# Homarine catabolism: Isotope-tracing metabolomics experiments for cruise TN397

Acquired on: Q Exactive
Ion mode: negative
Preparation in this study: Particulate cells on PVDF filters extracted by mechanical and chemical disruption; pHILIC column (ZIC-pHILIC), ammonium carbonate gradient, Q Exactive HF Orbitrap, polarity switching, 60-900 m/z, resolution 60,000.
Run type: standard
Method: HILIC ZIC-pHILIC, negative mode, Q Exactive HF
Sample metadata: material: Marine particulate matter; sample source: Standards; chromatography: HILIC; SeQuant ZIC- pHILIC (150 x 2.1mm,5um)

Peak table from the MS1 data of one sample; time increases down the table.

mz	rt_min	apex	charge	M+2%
95.975	10.80	1.7e5	-	-
244.068	10.80	1.7e5	-	-
219.045	10.80	1.0e5	-	-
77.968	10.80	6.8e4	-	-
114.055	10.80	4.6e4	-	-
257.034	10.82	4.0e5	1	-
221.052	10.82	1.2e5	-	-
302.911	10.82	6.7e4	-	-
157.011	10.82	5.5e4	-	-
227.113	10.82	4.5e4	-	-
99.055	10.83	5.1e4	-	-
122.035	10.87	3.3e5	-	-
66.009	10.87	3.1e5	-	-
84.019	10.88	1.2e5	-	-
93.045	10.88	6.1e4	-	-
112.014	10.88	5.1e4	-	-
212.938	10.88	3.9e4	-	-
239.140	10.90	4.1e4	-	-
90.970	10.91	4.9e5	-	-
61.018	10.91	2.7e5	-	-
137.046	10.91	7.6e4	-	-
174.078	10.91	6.6e4	-	-
121.059	10.91	4.1e4	-	-
112.051	10.93	4.0e4	-	-
107.043	10.94	4.3e5	-	-
108.039	10.94	1.2e5	-	-
94.004	10.94	9.4e4	-	-
107.037	10.94	8.4e4	-	-
166.062	10.94	8.3e4	-	-
336.098	10.94	6.9e4	-	-
94.040	10.94	5.3e4	-	-
188.094	10.94	5.1e4	-	-
84.044	10.94	4.4e4	-	-
196.062	10.94	4.2e4	-	-
154.061	10.96	4.4e4	-	-
235.031	11.00	6.3e4	-	-
155.017	11.02	6.1e4	-	-
179.057	11.02	5.8e4	-	-
309.044	11.02	5.7e4	-	-
178.062	11.02	5.6e4	-	-
117.045	11.02	4.9e4	-	-
203.094	11.02	4.1e4	-	-
80.916	11.03	6.3e4	-	-
151.062	11.03	5.4e4	-	-
124.006	11.05	5.3e4	-	-
327.984	11.06	1.4e5	-	-
193.998	11.06	1.2e5	-	-
578.188	11.08	1.0e5	-	-
79.029	11.08	4.4e4	-	-
90.970	11.11	5.2e5	-	-
190.974	11.11	4.4e4	-	-
228.089	11.11	4.4e4	-	-
122.035	11.13	2.8e5	-	-
175.999	11.13	6.0e4	-	-
80.011	11.13	5.4e4	-	-
158.072	11.13	4.8e4	-	-
213.089	11.13	4.7e4	-	-
293.045	11.14	2.0e5	-	-
61.010	11.14	4.4e4	-	-
171.138	11.16	4.6e4	-	-
78.918	11.16	4.1e4	-	-
118.050	11.17	3.6e5	-	-
158.030	11.17	6.7e4	-	-
168.049	11.17	4.3e4	-	-
93.000	11.19	4.6e4	-	-
114.055	11.21	4.1e4	-	-
195.906	11.22	4.0e4	-	-
125.071	11.22	3.8e4	-	-
90.970	11.24	5.1e5	-	-
256.236	11.25	3.9e4	-	-
155.946	11.27	5.6e4	-	-
85.040	11.27	4.4e4	-	-
194.906	11.28	1.9e5	-	-
192.951	11.28	4.1e4	-	-
61.037	11.30	4.2e4	-	-
310.903	11.32	4.8e4	-	-
157.012	11.32	4.7e4	-	-
156.943	11.32	4.5e4	-	-
136.957	11.32	4.4e4	-	-
204.089	11.32	3.9e4	-	-
90.970	11.33	5.3e5	-	-
121.029	11.33	2.0e5	-	-
117.928	11.35	6.3e4	-	-
213.074	11.38	7.9e4	-	-
172.976	11.38	6.4e4	-	-
165.019	11.39	2.1e5	-	-
232.925	11.39	1.1e5	-	-
208.934	11.41	6.5e4	-	-
150.937	11.41	4.0e4	-	-
134.960	11.44	1.9e5	-	-
212.938	11.44	4.9e4	-	-
61.017	11.46	3.2e5	-	-
61.009	11.46	4.7e4	-	-
81.045	11.49	4.9e5	-	-
61.036	11.50	1.2e5	-	-
127.050	11.50	9.7e4	-	-
228.070	11.50	5.1e4	-	-
157.051	11.53	4.8e5	-	-
66.009	11.53	4.4e5	-	-
123.055	11.53	4.2e5	-	-
90.009	11.53	3.8e5	-	-
108.056	11.53	2.4e5	-	-
177.078	11.53	2.2e5	-	-
135.067	11.53	2.1e5	-	-
173.083	11.53	2.0e5	-	-
119.024	11.53	2.0e5	-	-
134.071	11.53	2.0e5	-	-
172.062	11.53	1.9e5	-	-
200.094	11.53	1.8e5	-	-
179.057	11.53	1.7e5	-	-
160.062	11.53	1.7e5	-	-
187.062	11.53	1.7e5	-	-
202.073	11.53	1.6e5	-	-
158.047	11.53	1.4e5	-	-
108.039	11.53	1.4e5	-	-
191.093	11.53	1.2e5	-	-
164.082	11.53	1.2e5	-	-
225.089	11.53	1.1e5	-	-
178.062	11.53	1.1e5	-	-
185.083	11.53	1.1e5	-	-
146.055	11.53	1.1e5	-	-
148.062	11.53	1.0e5	-	-
156.056	11.53	9.7e4	-	-
159.031	11.53	9.2e4	-	-
154.061	11.53	8.7e4	-	-
151.062	11.53	8.4e4	-	-
214.081	11.53	7.8e4	-	-
137.046	11.53	7.7e4	-	-
158.072	11.53	7.7e4	-	-
239.106	11.53	7.7e4	-	-
123.067	11.53	7.0e4	-	-
193.073	11.53	6.7e4	-	-
176.046	11.53	6.7e4	-	-
93.020	11.53	6.4e4	-	-
203.093	11.53	6.1e4	-	-
112.051	11.53	6.1e4	-	-
204.089	11.53	6.0e4	-	-
199.073	11.53	5.8e4	-	-
181.071	11.53	5.7e4	-	-
143.035	11.53	5.7e4	-	-
117.045	11.53	5.5e4	-	-
109.051	11.53	5.5e4	-	-
176.082	11.53	5.4e4	-	-
119.035	11.53	5.3e4	-	-
196.062	11.53	5.3e4	-	-
147.056	11.53	5.2e4	-	-
151.051	11.53	5.2e4	-	-
205.073	11.53	5.1e4	-	-
191.057	11.53	5.0e4	-	-
169.051	11.53	4.8e4	-	-
115.029	11.53	4.4e4	-	-
228.089	11.53	4.3e4	-	-
178.073	11.53	4.0e4	-	-
137.054	11.53	3.9e4	-	-
61.027	11.55	1.1e5	-	-
188.094	11.55	6.1e4	-	-
82.960	11.55	5.8e4	-	-
155.946	11.55	4.9e4	-	-
61.998	11.56	1.4e5	-	-
235.954	11.56	7.8e4	-	-
93.045	11.56	5.1e4	-	-
76.987	11.58	2.2e5	-	-
186.025	11.58	9.1e4	-	-
84.027	11.59	7.2e4	-	-
98.006	11.61	2.8e5	-	-
76.990	11.61	2.2e5	-	-
228.081	11.61	2.1e5	1	-
157.061	11.61	1.3e5	-	-
79.029	11.61	3.9e4	-	-
61.010	11.62	5.4e4	-	-
168.027	11.62	3.9e4	-	-
61.004	11.66	7.1e4	-	-
147.048	11.66	5.4e4	-	-
243.018	11.67	1.1e5	-	-
540.055	11.67	1.1e5	-	-
76.987	11.69	3.5e5	-	-
61.027	11.69	8.8e4	-	-
115.050	11.69	6.4e4	-	-
85.040	11.69	4.8e4	-	-
265.080	11.69	4.6e4	-	-
91.039	11.70	5.0e4	-	-
61.017	11.72	3.9e5	-	-
225.089	11.73	4.8e4	-	-
115.014	11.73	4.5e4	-	-
93.028	11.73	4.2e4	-	-
84.044	11.75	5.0e4	-	-
96.044	11.75	5.0e4	-	-
93.000	11.75	4.2e4	-	-
200.057	11.76	3.9e4	-	-
151.051	11.78	4.9e4	-	-
121.059	11.78	4.3e4	-	-
190.061	11.80	7.0e4	-	-
203.094	11.80	5.9e4	-	-
176.082	11.80	4.7e4	-	-
193.073	11.80	4.0e4	-	-
81.045	11.81	4.2e5	-	-
94.040	11.81	7.1e4	-	-
144.066	11.83	2.4e5	-	-
170.045	11.83	9.7e4	-	-
128.034	11.84	3.7e5	-	-
